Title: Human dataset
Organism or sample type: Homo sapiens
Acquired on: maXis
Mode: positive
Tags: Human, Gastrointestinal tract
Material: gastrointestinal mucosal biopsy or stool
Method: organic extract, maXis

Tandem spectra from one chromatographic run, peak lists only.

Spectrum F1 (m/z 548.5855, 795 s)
101.105:7 112.944:10 123.131:8 126.131:6 154.164:7 215.856:7 236.258:6 252.287:25 264.047:7 264.292:100 265.295:20 280.323:10 282.301:33 283.308:10 287.206:6 292.325:27 310.336:10 333.178:7

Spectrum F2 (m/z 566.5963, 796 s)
236.256:6 252.290:11 264.291:100 265.294:23 266.298:3 280.323:3 282.304:17 292.324:30 293.328:5 310.337:7 548.587:4 549.590:3

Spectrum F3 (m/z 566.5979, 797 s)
236.257:11 252.290:13 253.294:4 264.291:100 265.294:24 282.303:20 283.307:3 292.325:24 293.328:6 310.337:4 548.584:5

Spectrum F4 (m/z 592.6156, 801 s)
94.083:6 135.127:10 208.223:5 250.272:29 251.280:8 262.275:100 263.280:15 264.298:9 265.297:5 280.286:6 281.289:6 290.314:6 292.316:9 312.357:7 357.376:5 548.509:5 557.579:5 589.444:5

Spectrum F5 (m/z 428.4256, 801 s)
148.128:6 151.055:5 157.033:7 169.018:7 175.001:6 191.124:5 203.035:8 204.174:8 288.188:7 311.195:6 315.160:5 323.036:6 330.047:5 342.300:5 369.204:7 384.107:6 413.391:6 428.423:100

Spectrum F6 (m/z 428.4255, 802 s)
116.079:5 120.095:5 125.007:7 161.110:4 167.048:5 219.194:5 231.184:6 237.137:7 313.233:6 317.168:6 362.752:5 367.732:6 373.918:5 383.278:7 413.400:7 424.710:6 426.395:4 428.427:100

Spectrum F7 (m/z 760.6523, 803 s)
123.125:9 146.994:6 184.090:100 184.117:12 185.095:8 247.272:6 464.178:6 478.367:17 504.398:6 505.426:5 573.550:5 577.570:7 698.546:5 705.546:6 724.544:7 756.643:10 757.644:8 758.635:5

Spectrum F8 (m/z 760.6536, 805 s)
93.953:11 121.113:12 177.099:12 184.091:100 185.084:11 335.743:6 478.362:5 551.552:15 601.211:8 606.266:5 697.391:6 698.528:9

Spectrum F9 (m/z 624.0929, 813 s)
331.990:3 456.033:5 476.043:3 478.035:4 540.061:17 558.069:8 622.090:100 624.094:4

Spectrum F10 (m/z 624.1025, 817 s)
269.966:3 394.015:5 416.022:4 476.041:5 478.040:7 540.063:14 558.074:4 622.095:100 622.243:3

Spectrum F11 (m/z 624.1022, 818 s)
290.960:4 331.992:3 394.014:5 414.021:4 456.035:7 476.047:3 540.063:18 558.071:3 622.097:100 624.104:3

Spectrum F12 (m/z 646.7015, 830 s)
101.054:12 109.121:11 182.154:10 197.938:9 253.305:12 253.759:12 262.294:30 263.292:24 264.307:100 282.319:25 290.194:10 337.331:9 339.346:12 364.412:9 415.296:10 610.676:17 612.705:13 628.697:15

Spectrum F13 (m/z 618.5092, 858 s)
165.115:36 170.985:44 190.995:46 264.306:43 269.971:41 329.993:60 394.024:49 396.021:40 456.047:79 472.049:39 476.058:53 478.048:90 483.302:48 494.077:41 496.080:36 540.080:79 558.086:100 604.685:44

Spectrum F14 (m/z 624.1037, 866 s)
126.011:4 268.966:3 311.991:3 328.009:3 331.988:3 352.009:5 374.071:3 394.010:7 456.033:6 476.050:6 479.047:4 540.069:13 541.085:3 558.085:7 621.488:3 622.102:100 622.502:3

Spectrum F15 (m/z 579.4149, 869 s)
141.064:8 183.032:8 228.114:8 453.250:11 454.262:7 478.350:10 489.360:11 494.293:6 525.486:6 531.583:9 576.302:7 576.421:9 577.407:5 579.416:100

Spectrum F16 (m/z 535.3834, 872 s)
151.094:12 175.009:12 183.079:13 228.112:14 262.275:11 271.154:14 287.157:13 293.702:12 296.270:11 352.193:11 377.125:13 427.371:12 435.435:11 443.859:11 450.260:13 514.599:15 533.427:12 535.387:100

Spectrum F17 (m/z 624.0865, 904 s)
105.010:4 229.947:5 269.959:7 274.970:5 288.948:5 349.990:6 351.992:5 394.002:10 416.004:5 456.022:5 457.031:5 476.036:8 478.030:10 540.057:12 558.059:4 622.084:100 622.191:5 624.089:5

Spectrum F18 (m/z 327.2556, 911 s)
115.976:14 131.092:10 161.149:11 186.999:11 198.226:11 215.908:24 217.905:14 220.885:11 226.896:10 231.888:10 232.882:16 233.919:13 243.914:12 267.153:10 269.152:11 280.178:13 325.271:13 327.254:100

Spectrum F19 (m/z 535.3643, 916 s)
156.047:9 162.043:7 179.089:11 314.328:8 346.240:9 355.249:12 386.140:8 387.258:6 401.189:8 474.292:14 490.523:8 532.413:6 533.349:8 533.418:8 535.362:100

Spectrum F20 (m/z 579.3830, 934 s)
181.089:13 194.198:8 351.204:9 373.250:8 533.376:7 534.368:9 577.356:9 577.429:7 577.556:5 579.382:100

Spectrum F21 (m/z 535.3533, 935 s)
116.061:11 170.059:11 207.161:17 239.151:11 249.199:10 254.128:14 258.226:9 264.292:11 339.201:10 352.221:9 406.815:11 409.211:11 487.449:10 489.364:16 514.267:12 532.406:11 533.415:10 535.350:100

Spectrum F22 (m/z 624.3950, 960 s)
212.925:5 232.935:4 309.167:7 331.962:6 393.983:5 413.925:5 413.995:7 415.981:6 456.993:4 476.006:11 478.003:7 502.571:5 540.014:9 558.032:9 621.746:4 622.042:100 622.128:10 624.395:7

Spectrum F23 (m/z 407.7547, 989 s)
124.999:71 163.015:75 181.024:30 184.073:69 237.992:27 238.063:23 240.011:22 256.004:31 264.269:25 327.163:20 329.170:33 333.147:35 335.165:100 337.181:90 338.186:26 347.187:20 353.180:35 355.193:82

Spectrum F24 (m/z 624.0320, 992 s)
393.970:4 455.987:3 475.993:4 477.988:7 540.005:14 558.015:5 622.029:100

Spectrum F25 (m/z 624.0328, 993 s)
393.969:3 475.992:4 477.988:4 540.005:12 558.015:4 622.029:100

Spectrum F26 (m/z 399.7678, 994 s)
113.965:11 115.959:100 117.960:19 133.970:16 170.911:11 186.961:12 229.923:13 243.939:11 245.938:11 247.933:11 269.931:12 309.955:11 311.950:12 313.203:15 316.979:12 321.212:18 339.221:26 373.964:22

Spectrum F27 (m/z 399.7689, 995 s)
115.959:100 117.959:32 118.966:18 131.978:17 133.970:45 159.969:21 163.013:17 229.920:24 245.935:21 269.937:26 288.934:18 313.202:17 321.212:28 331.208:23 339.222:34 373.962:35 375.962:21 393.967:25

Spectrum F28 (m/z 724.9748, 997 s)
153.057:15 257.164:17 330.123:17 431.779:15 529.618:17 560.995:15 581.921:18 582.787:17 594.346:15 603.369:15 620.812:16 665.943:22 683.952:27 701.963:100 702.951:18 703.962:55 711.952:22 724.972:20
